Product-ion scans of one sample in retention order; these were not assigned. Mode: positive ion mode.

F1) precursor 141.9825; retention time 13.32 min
113.964 100
88.023 85
79.018 80
131.974 68
72.937 52
120.024 44
90.948 40
118.968 20
108.958 13
56.943 11
97.008 11
56.965 9
70.013 8
97.028 7
137.971 6
116.972 5
128.951 4

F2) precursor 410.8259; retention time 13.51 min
338.841 100
310.845 73
320.830 50
292.834 33
392.813 15
338.803 15
282.850 11
410.826 11
272.865 10
352.203 9
384.959 9
228.823 8

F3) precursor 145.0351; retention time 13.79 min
84.960 100
122.019 98
102.970 36
120.981 27
121.966 18
97.008 9
118.967 8
116.972 6
56.965 4

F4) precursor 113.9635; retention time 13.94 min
91.057 100
55.935 33
72.937 26
90.948 20
73.047 17
108.958 8
113.964 4

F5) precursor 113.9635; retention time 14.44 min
91.057 100
73.047 18
55.935 15
72.937 12
90.948 9

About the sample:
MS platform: Q Exactive
Run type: blank
Method: Luna 1.6 um C18 PS
Dataset: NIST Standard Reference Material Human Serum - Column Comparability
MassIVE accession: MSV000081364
